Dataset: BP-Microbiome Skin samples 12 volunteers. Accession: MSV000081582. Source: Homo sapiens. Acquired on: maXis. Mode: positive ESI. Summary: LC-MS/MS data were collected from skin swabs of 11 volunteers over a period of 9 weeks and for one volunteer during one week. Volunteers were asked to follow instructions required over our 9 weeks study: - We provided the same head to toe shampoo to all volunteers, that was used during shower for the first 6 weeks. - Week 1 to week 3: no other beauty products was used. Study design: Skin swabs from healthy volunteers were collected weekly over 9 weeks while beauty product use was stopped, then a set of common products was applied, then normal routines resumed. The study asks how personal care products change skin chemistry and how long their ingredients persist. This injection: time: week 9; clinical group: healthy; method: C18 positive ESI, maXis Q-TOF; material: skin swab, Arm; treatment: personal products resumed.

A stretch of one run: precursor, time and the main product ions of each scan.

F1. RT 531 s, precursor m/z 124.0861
123.9043|18
123.9619|15
124.0322|16
124.0854|100

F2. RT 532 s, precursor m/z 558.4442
111.1193|18
117.0879|23
154.1949|23
155.1517|21
191.1107|21
206.8874|19
209.1582|22
216.9166|29
226.9494|28
233.2183|19
244.1666|23
254.8200|18
255.2327|20
267.2358|26
275.2008|19
290.1190|24
295.0871|17
295.8012|21
305.9767|22
391.2477|21
393.3542|19
432.7881|22
518.3871|18
539.9520|23
543.4813|23
544.4977|25
555.3126|18
558.4429|100

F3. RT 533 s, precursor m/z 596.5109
117.0902|42
121.0970|34
133.0881|64
133.1041|35
171.1360|34
195.1193|27
226.9557|27
241.0366|28
262.1101|28
284.8109|27
295.2001|36
311.2563|30
313.2702|30
327.2217|33
328.2726|28
329.2097|29
341.2678|29
344.7839|28
390.9140|35
409.3679|34
430.9131|27
457.3326|31
574.5573|28
576.5461|34
579.4832|70
580.4810|41
593.9984|29
596.5166|100

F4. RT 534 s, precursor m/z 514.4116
137.1340|24
168.9171|24
173.0213|17
184.8901|35
186.9347|21
192.1538|34
242.8484|19
285.2404|22
290.8152|26
290.8545|21
296.8897|19
297.2357|22
300.2560|17
311.3098|17
334.8531|18
354.7398|19
375.8665|17
379.8428|20
407.4113|20
419.3097|24
430.7644|18
440.7109|18
447.4218|22
469.7742|18
509.3839|21
511.4363|28
512.3809|19
514.4149|100

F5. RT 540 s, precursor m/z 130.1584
99.9324|20
111.1151|3
115.9644|14
130.1571|100

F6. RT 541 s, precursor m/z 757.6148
87.0425|9
116.1154|9
172.1123|8
175.1272|8
197.1876|8
213.2140|9
232.2446|9
232.8903|9
293.2695|11
295.8283|12
315.2924|9
326.9622|9
329.2090|9
366.1458|9
442.3058|10
477.3525|9
492.6750|9
589.7992|11
668.4935|11
732.1208|9
736.6244|10
753.5214|8
753.8979|10
754.5312|10
754.5801|16
755.1429|11
755.4543|10
757.6208|100

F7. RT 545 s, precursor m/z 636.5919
167.1081|8
171.0760|9
173.1441|7
185.8842|7
190.0679|8
195.1441|7
217.1802|8
218.9297|8
237.2214|9
281.2477|18
282.2478|11
283.2640|54
284.2663|12
307.2633|9
309.2780|29
309.3660|8
310.2831|8
310.3283|7
311.2874|7
339.2800|7
355.3351|8
375.9087|8
401.3628|8
432.7882|8
526.4020|8
628.9299|9
634.5786|18
636.5936|100

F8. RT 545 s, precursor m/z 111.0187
97.7249|24
98.0061|26
99.5094|26
108.5200|100
109.5149|43

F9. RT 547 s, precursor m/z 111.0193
92.9502|50
97.0088|100
99.0796|59
106.0096|55
109.0190|69

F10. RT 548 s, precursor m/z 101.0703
100.5054|46
101.0716|100

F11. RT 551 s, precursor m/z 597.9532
115.1132|58
117.0917|43
120.0491|22
127.1494|26
133.0856|22
159.1396|24
171.1358|24
173.1503|100
185.1342|28
214.1498|37
232.1842|27
233.1689|46
243.9430|25
244.1697|23
246.2242|24
249.1982|40
269.7107|26
272.2041|22
298.7316|25
302.2085|24
305.2364|22
311.2981|22
328.2613|28
331.1816|22
365.2982|22
577.5385|24
595.4885|25
595.5220|26

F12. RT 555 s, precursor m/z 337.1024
82.9430|25
140.0662|40
170.1489|8
181.1178|47
200.9516|62
208.9109|28
222.9214|34
236.1355|28
242.2506|4
268.1463|4
279.1888|29
289.2189|35
296.2217|38
319.9478|9
334.8672|36
337.1028|100

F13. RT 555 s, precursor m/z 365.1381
90.9752|55
123.1178|63
158.9658|100
184.8889|44
206.1131|43
230.8652|52
266.0962|57
282.0728|10
291.1593|49
320.8658|28
347.3214|38
363.3728|27

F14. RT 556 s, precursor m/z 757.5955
133.0833|85
173.1519|54
216.9266|48
218.1949|55
243.1828|61
289.2358|49
310.3070|48
323.1488|56
333.1742|53
338.1067|96
345.1969|49
346.7795|64
352.9220|53
359.2088|57
373.0847|45
436.2230|53
462.2508|57
504.3616|49
561.4471|49
594.7194|47
688.6422|45
718.5437|45
754.5969|61
755.1431|51
755.4655|48
755.5255|65
755.6006|58
757.6060|100

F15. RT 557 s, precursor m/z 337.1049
99.0479|34
100.1052|35
127.1493|58
149.1395|30
151.0977|51
170.9589|29
200.9572|25
249.9155|36
285.1494|37
335.2311|28
337.1057|100

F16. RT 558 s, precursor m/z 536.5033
89.0553|27
97.0971|37
161.1237|25
202.8953|37
206.9190|41
262.8732|38
280.2659|39
280.3130|27
281.2457|30
281.2738|50
285.0356|26
296.8588|31
298.2672|42
299.2749|55
306.8468|27
325.8995|25
342.7823|25
350.8304|23
378.8282|27
398.1395|22
471.0934|25
476.6889|25
522.4189|28
533.9822|44
534.2717|30
534.3636|31
534.4417|28
536.4958|100

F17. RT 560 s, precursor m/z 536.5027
90.9810|43
184.8890|100
206.9132|43
213.2230|36
223.2096|51
234.2000|36
243.1520|46
267.2554|33
269.2643|51
280.2547|40
281.2723|36
283.2696|41
285.2504|60
286.8104|51
298.8555|35
304.0881|37
315.9179|32
352.8012|82
424.3396|36
468.7922|35
474.1791|32
493.4097|41
500.4944|40
503.4027|34
515.4767|33
532.6647|42
533.4293|33
536.4964|73

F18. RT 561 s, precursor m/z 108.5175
99.5094|100

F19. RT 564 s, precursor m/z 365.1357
90.9753|28
98.1184|2
151.0954|16
158.9308|14
158.9620|32
184.8909|18
226.9496|16
227.1742|17
228.9003|19
247.1235|16
248.1590|2
252.8723|22
286.3359|27
294.9404|7
298.8658|18
302.3746|2
344.0274|17
365.1378|100

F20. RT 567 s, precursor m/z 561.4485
95.0900|30
158.9671|28
204.0865|35
228.1252|27
245.1464|31
255.2256|26
270.2473|25
282.2770|24
287.0766|24
287.2484|33
289.1653|35
293.1816|28
303.2985|33
307.2581|27
314.0201|29
336.8315|36
344.8098|37
346.8171|30
361.2885|30
369.3472|27
393.3074|25
427.8032|29
464.7383|36
473.3445|30
488.2999|33
542.3990|33
559.5268|61
561.4503|100

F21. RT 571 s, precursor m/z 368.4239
80.9462|18
105.9974|9
149.1226|17
171.0605|11
175.0248|15
184.8855|18
185.8761|14
185.8978|10
190.8992|15
214.0278|14
217.0103|8
219.2034|10
233.0848|12
233.2244|14
242.8483|11
252.8754|20
253.3118|9
295.1657|11
298.2063|6
318.0060|9
322.8168|9
322.8669|13
324.3366|17
326.1291|9
337.7183|16
345.6996|4
350.9346|12
368.4246|100

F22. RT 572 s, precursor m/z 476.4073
80.9565|67
90.9698|60
138.9079|49
140.9007|51
155.0159|55
163.0796|100
213.9351|53
219.1420|49
228.9368|64
238.9089|79
284.8112|59
295.1628|33
297.2636|48
302.8281|58
306.8961|78
308.1580|36
308.8878|55
336.0916|60
340.2114|86
349.1909|85
359.1948|67
362.7488|30
392.3070|45
394.8982|56
455.4093|33
473.3427|95
474.3748|69
476.4064|38

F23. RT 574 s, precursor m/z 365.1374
90.9755|17
151.1421|4
158.0302|2
158.9657|19
184.8928|19
216.9214|14
226.9440|13
241.1942|11
252.8709|18
295.0945|20
295.1355|25
298.8699|11
319.2734|17
320.8703|15
347.2804|9
347.3174|24
363.1730|10
363.2222|20
365.1370|100

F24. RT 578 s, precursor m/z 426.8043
90.9763|100
107.9654|41
109.0982|35
133.0860|43
144.0543|44
155.0693|44
165.1254|44
184.8924|77
208.9144|42
230.9053|50
232.8942|44
237.9145|32
244.8356|35
258.9115|30
288.8345|35
297.0958|37
298.1349|37
313.8726|31
350.4254|41
352.8671|35
367.7372|34
380.7700|52
385.1894|36
397.2365|31
409.2815|35
409.3121|32
424.4936|51
425.2091|29

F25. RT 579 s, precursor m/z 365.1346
88.9765|20
90.9765|21
98.9847|25
101.0584|21
114.1255|3
133.0857|18
158.9686|17
158.9985|32
179.0904|19
226.9466|20
228.8733|18
250.0981|23
270.8978|27
275.6959|3
279.1659|13
296.8690|19
307.0279|16
320.3002|31
320.8519|23
363.2178|23
365.1346|100

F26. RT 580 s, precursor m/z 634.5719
151.1516|15
200.1692|18
200.9574|17
225.1682|15
226.9590|23
227.2072|17
238.9146|18
255.2310|76
281.2457|31
282.2502|30
283.2623|100
284.2651|38
284.3144|21
285.2672|18
286.2787|15
295.0804|16
309.1878|20
309.2770|70
311.2917|35
312.2935|18
343.7693|16
359.1150|16
362.9227|17
555.8564|17
585.5302|16
615.4922|15
632.4547|18
634.5709|85

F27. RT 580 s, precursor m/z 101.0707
101.0717|100

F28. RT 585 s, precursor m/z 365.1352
80.9438|43
82.9123|4
125.0599|29
133.0925|34
151.1002|30
154.9809|21
184.8876|38
184.9205|34
188.9267|4
226.9531|40
243.1116|15
252.8721|32
258.8117|31
266.8979|27
270.8747|24
295.1007|15
296.8689|34
327.8221|24
338.3395|35
347.2796|25
347.3055|32
348.2805|24
363.2403|32
365.1398|100

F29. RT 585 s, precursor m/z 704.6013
137.1059|36
151.0782|23
175.1326|23
177.1086|23
216.1004|25
253.2141|25
281.2457|36
283.2732|30
286.8001|25
310.2967|28
312.8372|39
323.2383|25
340.8342|33
366.8475|26
425.8066|28
452.2786|27
457.3278|22
465.1491|26
533.3757|33
536.7141|24
545.5651|35
588.4582|24
659.6418|29
661.1949|32
685.6381|24
694.4242|25
702.6562|24
704.5999|100

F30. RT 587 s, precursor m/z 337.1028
80.9491|97
97.0969|95
151.0924|90
184.8987|52
190.8906|85
208.9136|95
219.9571|79
221.2238|83
248.9044|100
258.8625|60
290.2101|81

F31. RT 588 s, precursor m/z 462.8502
82.9448|29
90.9763|65
114.1338|38
135.0038|30
158.9637|61
158.9832|37
160.2012|13
183.2104|15
184.2100|22
190.8961|26
226.9479|100
228.8698|22
244.8470|21
269.1040|22
294.9398|22
295.1096|31
296.8616|18
309.8797|15
312.8227|26
325.1672|15
326.8865|20
331.0546|18
348.8591|13
371.7877|13
396.9061|21
397.2388|15
418.7309|23
461.2821|18

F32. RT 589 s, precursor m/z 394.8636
103.9421|15
107.9669|20
120.9850|6
128.9532|11
142.9842|24
145.0047|20
158.9645|59
165.9507|3
167.8074|3
184.8823|19
185.8864|28
195.1158|19
226.9495|100
243.9486|30
258.9038|13
268.8624|27
271.9876|35
308.8933|19
323.2697|27
326.8215|21
364.8097|3
367.2057|18
377.3196|23
393.2206|20
393.2468|21

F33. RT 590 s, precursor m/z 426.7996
90.9747|100
101.0640|69
106.9509|39
132.9912|37
190.9046|52
191.8997|34
221.0372|35
258.8877|36
259.8930|35
260.8586|24
292.0650|34
310.8353|34
311.3227|33
312.2037|24
312.2388|17
312.3513|20
342.7885|31
379.3030|32
379.3495|41
382.3250|24
394.8448|5
424.7273|29
425.2705|38

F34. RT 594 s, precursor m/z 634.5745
158.9657|14
162.9074|17
173.1545|16
216.9223|13
226.9508|55
272.8675|15
281.2464|46
282.2263|14
282.2555|22
283.2642|81
284.2682|30
285.2803|15
294.9377|14
297.8834|15
301.8974|22
307.2632|18
309.2780|100
309.3355|17
310.2880|25
339.3053|16
371.0792|14
384.8683|15
411.7799|17
432.8333|16
498.9207|16
589.5192|18
631.5094|20
634.5775|87

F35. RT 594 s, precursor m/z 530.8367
107.9609|38
123.1177|44
132.9938|44
157.0990|44
158.9621|41
165.0891|46
177.1111|31
184.8853|36
226.9471|100
228.2479|47
253.8782|31
272.1258|37
280.9520|48
294.9298|38
296.8584|38
310.8535|47
326.9694|34
327.2894|38
329.2379|42
356.8353|28
403.2603|47
406.9574|31
416.8012|30
466.4059|47
482.8190|30
487.2847|32
527.9626|55
528.3920|37

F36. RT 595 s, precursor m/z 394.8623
90.9765|54
117.0706|32
128.1375|29
158.9646|36
160.9721|32
185.1638|24
186.8909|22
226.9494|100
242.9131|31
261.1385|36
275.0654|29
324.2396|36
354.1891|29
393.2041|19
393.3303|33

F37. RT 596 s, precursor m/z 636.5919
90.9733|10
115.1108|12
154.9090|12
158.9651|16
226.9495|54
237.8830|13
266.0734|14
281.2490|39
283.2627|100
284.2727|32
285.2768|11
301.2069|14
307.2737|47
308.2544|12
309.2736|96
310.2799|22
352.8135|12
354.3274|11
362.9224|37
390.9092|12
430.9099|34
446.8956|12
470.8037|11
522.3364|12
525.9865|11
615.5752|10
634.5749|46
636.5889|54

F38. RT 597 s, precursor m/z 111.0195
88.0378|14
91.9812|48
97.0090|72
98.1303|49
100.0060|52
101.0085|96
109.0151|90
111.0158|100

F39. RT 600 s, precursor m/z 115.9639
91.9962|64
97.9904|52
107.9507|63
113.9599|100
